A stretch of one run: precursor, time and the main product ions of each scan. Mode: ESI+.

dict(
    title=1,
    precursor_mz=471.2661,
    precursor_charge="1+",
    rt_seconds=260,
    mz=[81.0712,83.0869,84.0457,86.0609,95.0865,102.0927,107.0867,121.1033,123.1170,124.1215,125.0895,125.0980,140.0698,183.1268,186.1145,213.1268,263.1967,318.7571],
    rel=[0.28,0.06,0.23,0.04,0.04,0.17,0.06,0.04,1.00,0.07,0.03,0.17,0.08,0.07,0.04,0.04,0.03,0.04]
)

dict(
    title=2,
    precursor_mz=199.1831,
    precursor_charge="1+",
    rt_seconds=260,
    mz=[81.0714,83.0868,88.9690,95.0869,100.0761,107.9517,114.9718,125.0026,125.9626,128.9509,135.9470,146.9613,153.9560,155.9767,158.9614,159.0225,176.9744,199.1815],
    rel=[0.08,0.10,0.16,0.08,0.34,0.11,0.23,0.16,0.11,1.00,0.34,0.73,0.25,0.08,0.35,0.11,0.21,0.45]
)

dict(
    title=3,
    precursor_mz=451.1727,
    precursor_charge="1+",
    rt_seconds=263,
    mz=[84.0820,123.1181,140.0695,163.9740,165.8890,315.1140,451.1719],
    rel=[0.02,0.04,0.02,0.02,0.02,0.11,1.00]
)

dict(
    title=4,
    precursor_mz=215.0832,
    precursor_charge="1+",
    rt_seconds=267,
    mz=[80.8709,80.9491,83.0865,90.9779,95.0505,95.0866,97.0657,102.0929,116.0541,140.0494,151.9397,157.0260,159.0203,160.0256,169.0366,182.0683,191.2343,204.9800],
    rel=[0.03,0.16,0.03,0.05,0.25,0.06,0.03,0.04,0.04,0.04,0.04,0.32,1.00,0.05,0.05,0.07,0.03,0.04]
)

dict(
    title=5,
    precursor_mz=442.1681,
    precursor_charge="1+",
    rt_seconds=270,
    mz=[81.0708,102.0926,123.0429,123.1184,133.0669,138.0923,156.1020,202.1100,214.8156,241.0317,242.0372,273.0579,274.0647,363.1427,395.1682,396.1755,407.2842,442.1679],
    rel=[0.05,0.05,0.04,0.16,0.07,0.04,0.31,0.05,0.04,1.00,0.13,0.91,0.06,0.10,0.38,0.05,0.04,0.43]
)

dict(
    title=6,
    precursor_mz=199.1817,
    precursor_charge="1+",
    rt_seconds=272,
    mz=[83.0868,88.9689,90.9488,100.0761,107.9513,114.0562,114.9717,125.0027,125.9626,128.9508,135.9454,140.0487,146.9613,153.9560,155.9763,158.9613,176.9716,199.1807],
    rel=[0.12,0.15,0.06,0.38,0.07,0.07,0.20,0.14,0.12,1.00,0.35,0.08,0.75,0.27,0.09,0.46,0.23,0.50]
)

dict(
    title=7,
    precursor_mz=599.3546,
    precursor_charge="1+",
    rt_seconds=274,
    mz=[81.0710,84.0821,99.0451,102.0928,123.1170,129.0559,145.0505,173.0831,202.1072,216.1254,228.1250,230.1178,230.1382,231.1448,324.2158,371.2168,372.2272,599.3524],
    rel=[0.15,0.17,0.07,0.17,0.51,0.08,0.05,0.20,0.55,0.06,0.05,0.10,1.00,0.09,0.29,0.57,0.22,0.84]
)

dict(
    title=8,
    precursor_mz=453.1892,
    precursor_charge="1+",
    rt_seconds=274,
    mz=[123.1184,168.1403,171.1399,183.8790,301.1454,413.2672,414.2754,434.8176,449.2271,453.1878],
    rel=[0.18,0.13,0.05,0.03,0.06,0.39,0.07,0.03,0.04,1.00]
)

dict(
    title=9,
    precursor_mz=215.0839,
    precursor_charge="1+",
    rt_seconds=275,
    mz=[80.9490,83.0869,88.8927,90.9781,95.0501,95.0867,99.9322,116.0543,123.0823,157.0259,159.0208,161.1340,198.0533],
    rel=[0.29,0.08,0.05,0.08,0.13,0.07,0.06,0.08,0.08,0.74,1.00,0.08,0.07]
)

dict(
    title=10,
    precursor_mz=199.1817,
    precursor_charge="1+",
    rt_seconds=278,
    mz=[81.0711,83.0868,88.9690,90.9491,100.0761,107.9518,114.0561,114.9731,121.1022,125.0031,125.9626,128.9509,135.9453,146.9612,153.9560,158.9612,176.9744,199.1806],
    rel=[0.09,0.11,0.16,0.09,0.39,0.11,0.05,0.13,0.05,0.15,0.11,1.00,0.36,0.74,0.24,0.49,0.20,0.64]
)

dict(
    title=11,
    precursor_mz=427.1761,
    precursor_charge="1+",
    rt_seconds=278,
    mz=[97.0288,107.0866,123.0821,123.1184,133.0648,134.0700,140.1086,151.0774],
    rel=[0.26,0.03,0.02,0.07,1.00,0.12,0.08,0.03]
)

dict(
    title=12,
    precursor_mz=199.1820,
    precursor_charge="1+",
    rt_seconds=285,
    mz=[83.0868,88.9690,100.0761,107.9518,109.1023,114.9720,125.0028,125.9612,128.9508,135.9453,146.9613,153.9579,155.9763,158.9613,176.0153,176.9717,177.9582,199.1806],
    rel=[0.13,0.14,0.41,0.09,0.05,0.16,0.15,0.18,1.00,0.38,0.81,0.30,0.09,0.44,0.08,0.21,0.08,0.54]
)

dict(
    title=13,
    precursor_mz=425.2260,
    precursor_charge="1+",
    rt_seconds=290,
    mz=[84.0455,90.9780,107.0866,110.0974,123.0425,123.0817,123.1183,125.0971,133.0648,138.0914,139.0965,140.0693,156.1038,220.9377,237.1125,256.1203,288.9262,289.1795],
    rel=[0.04,0.10,0.03,0.03,0.03,0.02,0.07,0.03,0.37,1.00,0.09,0.03,0.13,0.04,0.03,0.04,0.03,0.02]
)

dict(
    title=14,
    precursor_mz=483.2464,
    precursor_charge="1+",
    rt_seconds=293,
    mz=[80.0382,84.0455,102.0927,119.0857,120.0898,123.1184,127.0763,135.0821,138.0912,177.1997,185.1568,197.0840,215.0419,222.8408,415.2161],
    rel=[0.03,0.03,0.05,1.00,0.07,0.04,0.04,0.24,0.29,0.04,0.26,0.03,0.07,0.04,0.04]
)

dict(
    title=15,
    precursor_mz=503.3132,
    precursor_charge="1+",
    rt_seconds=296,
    mz=[87.0563,88.0767,89.1078,90.0925,90.1118,107.1370,111.1406,115.0754,119.0871,123.1178,133.0665,135.0819,174.1304,233.9291,248.9049,437.1932,445.2169],
    rel=[0.02,0.04,0.84,0.02,0.03,0.02,0.02,0.02,0.14,0.03,0.02,0.03,0.13,0.02,0.02,1.00,0.02]
)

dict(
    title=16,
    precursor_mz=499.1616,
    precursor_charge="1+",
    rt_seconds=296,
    mz=[81.0718,84.0819,84.9125,86.0969,87.0565,90.9780,98.9763,102.9340,119.0870,123.1179,143.0030,158.9651,161.0133,174.7983,185.0131,226.9538,277.0770,471.1754],
    rel=[0.04,0.05,0.07,1.00,0.15,0.17,0.04,0.03,0.07,0.05,0.13,0.12,0.12,0.04,0.05,0.06,0.06,0.06]
)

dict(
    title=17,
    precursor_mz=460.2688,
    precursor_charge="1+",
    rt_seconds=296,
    mz=[107.0858,119.0857,120.0890,129.0546,135.0804,136.0837,147.0650,281.1381,415.2111],
    rel=[0.05,1.00,0.12,0.03,0.25,0.03,0.02,0.04,0.06]
)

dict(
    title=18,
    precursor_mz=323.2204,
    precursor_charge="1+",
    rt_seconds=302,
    mz=[81.0715,83.0502,95.0870,107.0869,109.1027,111.0454,123.0814,123.1170,129.0560,133.0665,155.0314,156.0368,169.1611,207.1369,221.1561,277.1456,287.2030,305.2155],
    rel=[0.15,0.04,0.19,0.05,0.15,0.06,0.05,0.25,0.05,1.00,0.89,0.05,0.04,0.05,0.05,0.18,0.05,0.16]
)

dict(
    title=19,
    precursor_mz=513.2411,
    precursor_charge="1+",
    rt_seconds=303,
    mz=[89.0612,101.0714,119.0871,123.1186,133.0874,197.0447,241.0722,297.1304,298.1337,311.1312,344.1313,363.1777,410.1850,419.2400,420.2433,466.2416,467.2443,513.2414],
    rel=[0.18,0.33,0.10,0.17,0.09,0.10,0.41,1.00,0.16,0.14,0.17,0.17,0.12,0.59,0.24,0.75,0.28,0.82]
)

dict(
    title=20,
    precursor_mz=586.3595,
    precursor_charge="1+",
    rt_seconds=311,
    mz=[79.0552,81.0711,84.0821,89.0609,123.1170,133.0870,186.1334,187.1348,226.1618,227.1675,303.8429,316.1905,371.1666,386.2533,387.2555,388.2601,411.6831,586.3569],
    rel=[0.03,0.17,0.13,0.03,0.49,0.03,0.33,0.04,0.45,0.04,0.03,0.04,0.03,0.71,0.25,0.06,0.03,1.00]
)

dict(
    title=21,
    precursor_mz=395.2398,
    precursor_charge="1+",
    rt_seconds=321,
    mz=[89.0611,95.0867,107.0868,118.0877,119.0871,133.0660,133.0872,303.2296,304.2378,335.1725,336.1703,349.2346,350.2383,353.1807,354.1838,355.1871,379.3137,395.2399],
    rel=[0.03,0.01,0.01,0.01,0.18,0.01,0.01,0.14,0.04,0.02,0.02,0.42,0.10,0.01,0.01,0.02,0.12,1.00]
)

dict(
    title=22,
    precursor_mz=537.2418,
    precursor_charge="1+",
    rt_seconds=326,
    mz=[81.0709,89.0611,123.1169,133.0873,136.0521,199.0211,200.0246,321.0951,321.1304,322.1346,323.1144,368.1311,369.1345,443.2402,444.2502,490.2401,491.2439,537.2415],
    rel=[0.02,0.06,0.10,0.02,0.10,1.00,0.11,0.04,0.88,0.19,0.05,0.74,0.14,0.19,0.07,0.41,0.14,0.77]
)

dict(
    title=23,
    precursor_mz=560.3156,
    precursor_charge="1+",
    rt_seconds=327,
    mz=[78.9885,89.0611,90.9777,97.0711,103.0880,123.1182,133.0671,133.0873,136.1182,214.0983,423.9630,560.3151],
    rel=[0.17,1.00,0.22,0.17,0.29,0.31,0.20,0.23,0.18,0.18,0.19,0.24]
)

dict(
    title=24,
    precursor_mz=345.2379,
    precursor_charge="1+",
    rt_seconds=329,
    mz=[81.0711,83.0867,90.9781,95.0171,95.0865,109.1023,123.1181,159.8986,161.1356,174.1293,281.2523,299.1957,300.2043,301.2201,317.1344,331.2220,341.1050,345.2375],
    rel=[0.01,0.01,0.08,0.01,0.01,0.01,0.01,0.01,0.01,0.03,0.01,0.12,0.03,0.03,0.01,0.01,0.01,1.00]
)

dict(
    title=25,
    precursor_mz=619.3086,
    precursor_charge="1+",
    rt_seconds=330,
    mz=[89.0611,133.0663,133.0874,142.9398,205.2396,239.0889,265.1041,271.7177,321.2394,322.2450,499.3596,500.3656,539.3607,540.3718,540.4565,619.3093],
    rel=[0.03,0.02,0.02,0.01,0.01,0.01,0.01,0.01,0.05,0.01,0.14,0.04,0.02,0.01,0.01,1.00]
)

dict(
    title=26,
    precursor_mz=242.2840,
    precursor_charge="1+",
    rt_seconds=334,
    mz=[81.0714,83.0870,85.1027,88.0771,95.0871,97.1028,109.1028,111.1183,159.9715,169.1037,177.9816,200.2010,201.2077,208.8839,225.1674,226.1802,231.8995,236.8820],
    rel=[0.24,0.54,0.61,0.18,0.35,0.33,0.21,0.10,0.19,0.21,0.13,1.00,0.69,0.48,0.28,0.57,0.34,0.21]
)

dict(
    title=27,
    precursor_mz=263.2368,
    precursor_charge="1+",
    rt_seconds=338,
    mz=[81.0704,83.0861,85.1018,93.0713,95.0860,97.1016,107.0870,109.1014,111.1172,121.1013,123.1169,135.1168,137.1343,149.1345,163.1504,180.1747,245.2267,247.2417],
    rel=[0.86,0.59,0.21,0.32,1.00,0.60,0.36,0.71,0.24,0.59,0.33,0.53,0.17,0.40,0.26,0.17,0.28,0.62]
)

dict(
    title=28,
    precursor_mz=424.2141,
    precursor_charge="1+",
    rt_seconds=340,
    mz=[109.1015,189.0052,243.0679,257.0842,333.1509,335.1663,336.1680,337.1819,338.1851,339.1857,353.1768,355.1926,356.1958,357.1979,378.2087,385.1784],
    rel=[0.02,0.02,0.03,0.02,0.07,0.34,0.10,1.00,0.27,0.04,0.09,0.96,0.25,0.03,0.04,0.03]
)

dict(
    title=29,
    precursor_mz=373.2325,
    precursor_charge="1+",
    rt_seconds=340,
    mz=[90.9771,95.0869,97.1021,109.1027,327.1720,327.1908,327.2266,328.2298,329.2448,373.2331],
    rel=[0.65,0.03,0.02,0.02,0.03,0.05,1.00,0.24,0.05,0.25]
)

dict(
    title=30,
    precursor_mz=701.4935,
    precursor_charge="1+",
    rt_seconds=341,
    mz=[89.0602,90.9771,133.0876,327.1902,327.2268,328.2299,351.2577,373.1873,373.2322,374.2355],
    rel=[0.06,0.44,0.05,0.04,0.91,0.19,0.05,0.04,1.00,0.24]
)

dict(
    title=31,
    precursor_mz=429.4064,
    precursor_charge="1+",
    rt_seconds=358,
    mz=[81.0709,83.0865,95.0868,97.1023,109.1024,123.1184,133.0661,135.1180,149.0247,149.1340,160.9515,171.0156,303.3075,318.0672,321.3210,338.3412,339.3466,342.7909],
    rel=[0.08,0.08,0.10,0.10,0.09,0.08,0.10,0.08,0.06,0.06,0.27,0.08,0.07,0.05,0.22,1.00,0.35,0.05]
)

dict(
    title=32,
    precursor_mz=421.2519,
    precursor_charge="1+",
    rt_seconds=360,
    mz=[89.0608,171.1402,173.0129,174.9921,189.0062,195.1245,335.1727,337.1823,339.1972,353.1819,355.1920,357.2081,358.2111,359.2160,375.2182,376.2205,377.2258,393.2355],
    rel=[0.04,0.12,0.07,0.10,0.13,0.04,0.21,0.23,0.15,0.04,0.22,1.00,0.26,0.15,0.52,0.18,0.10,0.04]
)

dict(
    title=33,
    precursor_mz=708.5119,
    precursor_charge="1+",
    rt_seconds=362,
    mz=[327.0823,383.1403,384.1501,439.2026,440.2152,490.7349,495.1973,495.2649,496.2689,497.2797,551.3281,552.3310,607.3899,608.3951,609.4048,663.4527,664.4579,665.4669],
    rel=[0.10,0.28,0.08,0.55,0.25,0.02,0.04,1.00,0.51,0.07,0.58,0.27,0.60,0.32,0.06,0.52,0.29,0.03]
)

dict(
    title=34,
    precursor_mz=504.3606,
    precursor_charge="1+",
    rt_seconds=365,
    mz=[87.0928,112.0885,163.0987,235.0523,291.0810,291.1183,292.1227,311.2976,347.1421,347.1764,348.1808,403.2075,403.2503,404.2066,404.2515,459.3089,460.3170,504.3669],
    rel=[0.03,0.05,0.03,0.28,0.13,0.43,0.17,0.07,0.16,1.00,0.28,0.26,0.33,0.07,0.14,0.20,0.06,0.12]
)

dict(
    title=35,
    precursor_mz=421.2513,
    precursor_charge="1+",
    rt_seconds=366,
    mz=[173.0108,174.9902,177.0080,189.0058,335.1658,337.1823,338.1913,339.1981,341.2047,353.1837,355.1923,356.2021,357.2084,358.2108,359.2094,375.2183,376.2221,377.2203],
    rel=[0.07,0.09,0.06,0.09,0.19,0.20,0.06,0.14,0.05,0.06,0.23,0.06,1.00,0.28,0.18,0.51,0.16,0.11]
)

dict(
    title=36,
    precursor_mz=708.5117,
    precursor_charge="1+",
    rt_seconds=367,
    mz=[327.0777,383.1402,384.1433,439.2028,440.2061,441.2165,495.2653,496.2688,497.2704,551.3278,552.3309,553.3343,607.3904,608.3937,609.3973,663.4529,664.4567,665.4575],
    rel=[0.08,0.25,0.07,0.51,0.19,0.02,1.00,0.45,0.06,0.49,0.26,0.04,0.44,0.25,0.05,0.37,0.27,0.05]
)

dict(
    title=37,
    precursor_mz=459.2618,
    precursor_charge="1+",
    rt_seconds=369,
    mz=[85.0775,119.0857,135.0822,192.9231,235.0546,291.0783,291.1129,292.0814,347.1461,347.1815,348.1435,348.1863,355.2179,373.2281,403.2025,404.2056,415.2151,459.2648],
    rel=[0.02,0.46,0.10,0.02,0.07,0.55,0.07,0.12,0.51,0.17,0.13,0.02,0.09,0.04,1.00,0.27,0.03,0.16]
)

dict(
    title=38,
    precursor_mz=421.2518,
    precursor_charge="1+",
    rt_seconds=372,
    mz=[85.1021,174.9918,177.0076,189.0085,203.0240,335.1726,337.1826,338.1923,339.1974,341.2051,353.1834,355.1997,357.2082,358.2107,359.2108,375.2189,376.2215,377.2262],
    rel=[0.05,0.08,0.07,0.12,0.04,0.22,0.29,0.08,0.19,0.08,0.09,0.27,1.00,0.31,0.21,0.57,0.16,0.13]
)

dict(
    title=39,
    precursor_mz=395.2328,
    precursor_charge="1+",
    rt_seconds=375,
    mz=[85.0659,95.0867,109.1022,158.9967,173.0137,174.9919,177.0076,181.0535,189.0083,303.2340,309.1565,331.1778,333.1761,349.1939,349.2399,350.2408,351.1893,371.1917],
    rel=[0.19,0.21,0.18,0.17,0.46,0.24,0.19,0.15,0.44,0.47,0.21,0.81,0.16,0.45,1.00,0.17,0.15,0.17]
)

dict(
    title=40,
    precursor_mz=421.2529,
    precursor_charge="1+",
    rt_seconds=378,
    mz=[89.0610,116.9733,133.0874,149.0248,173.0124,189.0075,195.1243,335.1723,337.1880,339.1993,353.1805,355.1982,357.2079,358.2179,359.2141,375.2244,376.2269,377.2255],
    rel=[0.18,0.07,0.07,0.09,0.07,0.10,0.07,0.27,0.21,0.07,0.07,0.16,1.00,0.21,0.10,0.47,0.08,0.23]
)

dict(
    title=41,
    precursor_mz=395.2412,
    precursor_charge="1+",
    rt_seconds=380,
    mz=[81.0711,83.0867,85.0658,85.0774,95.0868,97.1024,110.0723,116.9733,174.9911,189.0067,303.2302,331.1835,349.1952,349.2410,350.2466,354.3717,355.3811,395.2400],
    rel=[0.06,0.08,0.07,0.11,0.09,0.08,0.06,0.06,0.10,0.06,0.07,0.20,0.16,0.46,0.06,0.70,0.20,1.00]
)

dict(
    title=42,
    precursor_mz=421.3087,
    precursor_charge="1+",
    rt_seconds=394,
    mz=[309.1842,310.1925,357.2140,365.2471,366.2502,421.3095],
    rel=[0.04,0.01,0.01,0.15,0.05,1.00]
)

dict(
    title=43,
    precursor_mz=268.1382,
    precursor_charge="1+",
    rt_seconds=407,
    mz=[81.0712,83.0867,89.0611,95.0868,97.1025,98.9846,109.1026,110.0727,122.0725,133.0877,185.0026,188.0945,195.1255,223.1209,227.1074,228.2362,229.1226,268.1350],
    rel=[0.11,0.11,0.32,0.20,0.10,1.00,0.12,0.22,0.11,0.29,0.10,0.11,0.66,0.34,0.26,0.22,0.23,0.31]
)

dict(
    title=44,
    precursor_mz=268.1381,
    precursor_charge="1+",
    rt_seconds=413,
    mz=[81.0709,89.0602,95.0869,97.1025,98.9845,110.0727,133.0875,147.0684,149.0834,161.0839,185.0022,186.0787,195.1230,200.0961,223.1207,227.1073,228.2346,268.1348],
    rel=[0.12,0.37,0.30,0.12,1.00,0.25,0.21,0.22,0.10,0.10,0.16,0.16,0.81,0.22,0.28,0.29,0.16,0.09]
)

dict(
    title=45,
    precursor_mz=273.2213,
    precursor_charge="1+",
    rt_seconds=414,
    mz=[95.0868,97.0662,109.1024,110.0725,111.0814,111.0929,136.0882,150.1024,165.0104,167.0083,174.0113,176.0095,201.1664,203.1461,232.1578,251.8698,258.2013,273.2209],
    rel=[0.03,0.05,0.02,0.04,0.05,0.02,0.03,0.15,0.06,0.05,0.06,0.05,0.06,0.06,0.02,0.03,0.02,1.00]
)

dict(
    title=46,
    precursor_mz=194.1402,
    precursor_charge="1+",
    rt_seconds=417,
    mz=[85.0766,97.0765,109.0764,110.0716,111.0920,112.0873,124.0871,136.0869,137.1090,138.1026,149.0820,150.0664,150.1025,151.0975,152.1201,153.1133,177.1134,194.1428],
    rel=[0.46,0.39,0.32,0.53,0.73,1.00,0.28,0.69,0.22,0.26,0.48,0.22,0.23,0.31,0.27,0.52,0.58,0.63]
)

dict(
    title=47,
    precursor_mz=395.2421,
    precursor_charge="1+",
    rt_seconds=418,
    mz=[85.0772,111.0810,116.9731,127.8479,131.0013,140.0021,174.9918,187.0275,189.0079,247.1818,303.2339,331.1832,349.1971,349.2332,350.2439,351.1884,395.2408],
    rel=[0.04,0.03,0.04,0.03,0.04,0.03,0.05,0.05,0.15,0.03,0.05,0.14,0.07,0.31,0.06,0.04,1.00]
)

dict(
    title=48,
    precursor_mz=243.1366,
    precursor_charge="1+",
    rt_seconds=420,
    mz=[110.0727,120.0573,124.0884,134.0712,136.0884,137.0835,161.0820,163.1499,179.0929,180.1770,201.1166,202.1086,203.1073,203.1165,220.1192,221.1260,226.1801,243.1357],
    rel=[0.09,0.13,0.08,0.13,0.12,0.08,0.86,0.08,0.30,0.10,0.09,1.00,0.09,0.10,0.64,0.09,0.42,0.42]
)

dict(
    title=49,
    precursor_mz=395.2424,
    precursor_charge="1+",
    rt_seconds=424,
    mz=[81.8723,85.0770,110.0724,112.0882,173.0123,174.9927,177.0079,189.0073,228.2364,303.2335,329.7662,331.1828,333.1763,349.1954,349.2416,350.1990,350.2429,395.2398],
    rel=[0.04,0.07,0.08,0.08,0.06,0.15,0.05,0.08,0.04,0.06,0.04,0.21,0.05,0.15,0.39,0.05,0.14,1.00]
)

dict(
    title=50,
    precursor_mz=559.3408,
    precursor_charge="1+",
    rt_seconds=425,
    mz=[85.0774,95.0497,127.0215,128.9229,149.0981,183.0869,188.9798,204.9542,222.9444,222.9646,223.9673,224.9637,278.9856,279.0271,280.0298,281.0227,335.0895,336.0925],
    rel=[0.04,0.03,0.04,0.04,0.04,0.03,0.02,0.07,0.03,0.53,0.03,0.04,0.03,1.00,0.13,0.07,0.21,0.04]
)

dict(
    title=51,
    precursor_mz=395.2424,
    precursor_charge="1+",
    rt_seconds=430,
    mz=[85.0770,116.9729,131.0020,140.1060,173.0124,174.9920,175.0070,177.0068,189.0069,303.2341,323.2594,331.1850,349.1952,349.2409,350.2448,366.9240,379.2700,395.2401],
    rel=[0.03,0.04,0.02,0.02,0.04,0.10,0.02,0.04,0.07,0.10,0.02,0.10,0.11,0.34,0.09,0.02,0.03,1.00]
)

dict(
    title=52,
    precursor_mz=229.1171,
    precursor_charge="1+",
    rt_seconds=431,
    mz=[106.0416,110.0728,120.0571,121.9744,122.0729,130.9666,147.0683,147.0806,148.0751,148.0887,149.0840,161.0841,165.9648,187.1006,188.0936,188.1082,189.1124,190.1081],
    rel=[0.11,0.13,0.07,0.06,0.10,0.11,0.40,0.16,0.07,0.17,0.16,0.11,0.07,0.44,0.13,1.00,0.18,0.10]
)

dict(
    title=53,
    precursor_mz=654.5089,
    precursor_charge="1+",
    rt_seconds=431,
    mz=[188.0737,233.1899,237.1128,349.2212,350.2285,405.3091,407.7730,433.2792,451.2882,563.4195,564.4224,581.4304,581.9575,619.4714,620.4775,621.4905,637.4879,638.4923],
    rel=[0.05,0.44,0.06,0.07,0.06,0.06,0.06,0.10,0.09,0.31,0.08,0.11,0.06,1.00,0.48,0.10,0.11,0.07]
)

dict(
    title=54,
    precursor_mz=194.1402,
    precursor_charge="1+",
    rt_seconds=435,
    mz=[83.0610,85.0765,97.0764,98.0716,109.0763,110.0716,111.0919,112.0872,124.0872,136.0868,138.1025,149.0821,150.1024,151.0974,152.1201,153.1153,177.1133,194.1427],
    rel=[0.29,0.46,0.33,0.25,0.35,0.66,0.69,1.00,0.28,0.79,0.35,0.55,0.25,0.30,0.28,0.54,0.55,0.79]
)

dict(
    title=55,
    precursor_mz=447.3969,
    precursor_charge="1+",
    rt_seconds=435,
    mz=[82.9898,85.0769,85.1018,110.0728,145.0659,149.0246,201.1299,306.7096,319.1579],
    rel=[1.00,0.05,0.53,0.20,0.05,0.07,0.20,0.04,0.08]
)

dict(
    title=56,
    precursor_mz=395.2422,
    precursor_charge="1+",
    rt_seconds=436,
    mz=[85.0657,124.8933,173.0125,174.9916,176.8665,177.0079,187.0275,189.0081,303.2297,304.2377,313.1703,331.1843,333.1761,349.1944,349.2346,350.2431,379.2691,395.2403],
    rel=[0.02,0.02,0.03,0.04,0.02,0.02,0.02,0.09,0.11,0.03,0.02,0.09,0.04,0.08,0.37,0.07,0.02,1.00]
)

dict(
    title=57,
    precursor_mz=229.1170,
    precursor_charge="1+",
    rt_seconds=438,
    mz=[106.0405,110.0717,122.0729,130.9667,147.0682,147.0806,148.0887,149.0840,161.0819,163.0997,165.0106,165.9630,187.0977,188.0935,188.1082,189.1136,190.1085,202.1115],
    rel=[0.15,0.17,0.13,0.09,0.52,0.15,0.19,0.15,0.12,0.09,0.09,0.09,0.38,0.15,1.00,0.19,0.10,0.09]
)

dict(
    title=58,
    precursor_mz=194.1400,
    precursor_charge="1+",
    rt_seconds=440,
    mz=[83.0610,85.0766,97.0764,109.0763,110.0717,111.0920,112.0872,124.0871,135.0441,136.0869,137.1071,138.1026,149.0822,151.0974,152.1179,153.1132,177.1134,194.1427],
    rel=[0.25,0.48,0.31,0.31,0.52,0.69,1.00,0.30,0.31,0.86,0.26,0.36,0.51,0.26,0.27,0.56,0.64,0.70]
)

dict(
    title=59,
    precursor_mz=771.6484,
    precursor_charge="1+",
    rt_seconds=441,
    mz=[81.0711,95.0865,109.1021,123.9473,154.0176,180.8903,263.8867,303.7753,317.7877,360.9815,581.7748,771.6457],
    rel=[0.05,0.04,0.05,0.04,0.05,0.04,0.04,0.05,0.05,0.05,0.05,1.00]
)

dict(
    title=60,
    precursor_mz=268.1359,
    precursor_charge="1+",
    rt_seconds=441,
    mz=[83.0864,89.0610,95.0868,97.1024,98.9846,110.0719,133.0871,149.0830,161.0830,185.0032,186.0787,188.0943,195.1229,200.0949,223.1205,227.1074,228.2355,229.1228],
    rel=[0.14,0.35,0.30,0.13,1.00,0.17,0.21,0.11,0.21,0.39,0.19,0.14,0.69,0.20,0.28,0.32,0.12,0.12]
)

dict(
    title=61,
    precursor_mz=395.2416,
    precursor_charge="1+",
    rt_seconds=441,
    mz=[90.9777,110.0720,112.0882,158.9659,158.9962,173.0133,189.0073,191.0238,206.1195,206.8604,287.1731,303.2337,331.1840,349.1945,349.2336,350.2445,367.2036,395.2400],
    rel=[0.03,0.05,0.02,0.02,0.03,0.04,0.03,0.02,0.04,0.02,0.02,0.09,0.08,0.09,0.43,0.10,0.03,1.00]
)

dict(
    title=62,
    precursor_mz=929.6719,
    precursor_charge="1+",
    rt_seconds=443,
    mz=[82.5403,101.6457,111.8331,183.3356,250.5831,308.6250,326.9434,376.9351,929.6703],
    rel=[0.04,0.03,0.03,0.03,0.03,0.03,0.04,0.04,1.00]
)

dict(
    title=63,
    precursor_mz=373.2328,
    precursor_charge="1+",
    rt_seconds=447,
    mz=[83.9950,90.9771,103.0767,173.0537,327.1936,327.2267,328.2357,373.2368],
    rel=[0.03,0.80,0.04,0.03,0.12,1.00,0.20,0.32]
)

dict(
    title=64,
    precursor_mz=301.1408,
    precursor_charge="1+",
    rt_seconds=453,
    mz=[80.9492,90.9776,110.0722,112.0877,119.0869,136.0871,148.0882,149.0830,150.1041,151.0992,177.1151,190.1098,203.1317,211.1288,216.1262,217.1221,261.1862,262.2355],
    rel=[0.65,0.65,1.00,0.64,0.60,0.52,0.66,0.55,0.52,0.76,0.63,0.65,0.62,0.92,0.47,0.57,0.66,0.48]
)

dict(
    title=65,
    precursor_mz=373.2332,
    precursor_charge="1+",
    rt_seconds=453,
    mz=[85.0769,90.9771,112.0877,261.9771,277.0150,327.1929,327.2267,328.2314,373.2369],
    rel=[0.03,0.73,0.03,0.03,0.03,0.08,1.00,0.22,0.34]
)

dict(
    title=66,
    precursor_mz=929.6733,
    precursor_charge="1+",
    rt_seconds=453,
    mz=[102.9348,168.1909,217.1198,303.8732,383.2293,387.1589,629.0480,734.4131,929.6715],
    rel=[0.03,0.03,0.03,0.03,0.03,0.03,0.03,0.03,1.00]
)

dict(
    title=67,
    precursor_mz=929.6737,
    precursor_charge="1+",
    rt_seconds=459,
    mz=[75.9385,99.1058,118.8548,179.1798,504.0499,929.6703],
    rel=[0.02,0.03,0.03,0.03,0.03,1.00]
)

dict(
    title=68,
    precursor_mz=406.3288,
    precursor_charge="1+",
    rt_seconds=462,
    mz=[83.0614,85.0770,89.0611,90.9776,110.0725,151.0988,184.8915,203.0685,360.3236,361.3340,406.3290],
    rel=[0.04,0.04,0.03,0.05,0.04,0.05,0.05,0.04,0.76,0.22,1.00]
)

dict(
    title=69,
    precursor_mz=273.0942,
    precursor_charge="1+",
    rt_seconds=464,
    mz=[80.9484,85.0772,90.9779,106.0874,109.0773,110.0726,124.0886,146.9995,148.0882,150.1026,165.0083,167.0086,174.0110,176.0093,230.1427,232.0721,233.0765,273.0941],
    rel=[0.30,0.05,0.05,0.02,0.02,0.05,0.04,0.06,0.02,0.07,0.07,0.05,0.09,0.05,0.04,0.02,0.06,1.00]
)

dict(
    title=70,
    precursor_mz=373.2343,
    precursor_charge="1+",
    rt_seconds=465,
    mz=[80.9492,90.9771,124.0882,158.9662,238.9127,327.2266,328.2302,373.2346],
    rel=[0.14,1.00,0.02,0.12,0.02,0.75,0.20,0.22]
)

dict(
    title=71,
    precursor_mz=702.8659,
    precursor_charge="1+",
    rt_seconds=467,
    mz=[80.9492,90.9771,158.9640,216.9235,226.9209,226.9301,226.9513,294.9387,296.8653,306.8983,362.9257,430.9210,563.5136],
    rel=[0.08,0.50,0.51,0.07,0.03,0.04,1.00,0.08,0.06,0.03,0.16,0.05,0.04]
)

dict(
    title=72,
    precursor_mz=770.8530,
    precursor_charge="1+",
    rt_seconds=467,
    mz=[80.9491,90.9771,93.0730,93.9800,123.0078,158.9640,204.8834,216.9252,226.9515,268.0432,294.9446,296.8701,306.9003,362.9327,364.7066,430.9182],
    rel=[0.23,0.56,0.04,0.05,0.04,0.53,0.05,0.09,1.00,0.05,0.05,0.08,0.08,0.18,0.04,0.09]
)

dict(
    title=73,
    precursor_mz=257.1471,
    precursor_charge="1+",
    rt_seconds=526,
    mz=[84.9610,106.0795,140.0681,141.0728,192.8662,194.9443,197.8932,215.9029,217.0553,217.9615,228.9177,234.9559,237.8288,253.8843],
    rel=[0.03,0.02,1.00,0.05,0.02,0.03,0.04,0.03,0.02,0.04,0.03,0.11,0.02,0.11]
)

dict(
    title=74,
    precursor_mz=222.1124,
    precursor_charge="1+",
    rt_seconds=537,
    mz=[91.0559,113.9639,119.0494,131.9760,132.9609,137.9660,141.9584,155.9747,156.9828,159.9482,159.9692,165.0570,174.9958,177.9563,178.1225,200.0202,200.9724,222.1159],
    rel=[0.13,0.40,0.25,0.16,0.14,0.16,0.41,0.91,0.34,0.12,0.45,0.13,0.23,0.62,0.20,0.25,1.00,0.65]
)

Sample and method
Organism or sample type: Homo sapiens
Instrument: Q Exactive
Preparation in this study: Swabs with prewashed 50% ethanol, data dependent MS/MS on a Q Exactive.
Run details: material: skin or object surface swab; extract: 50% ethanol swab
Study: MS Group 4 Person 4.1 through 4.4
MassIVE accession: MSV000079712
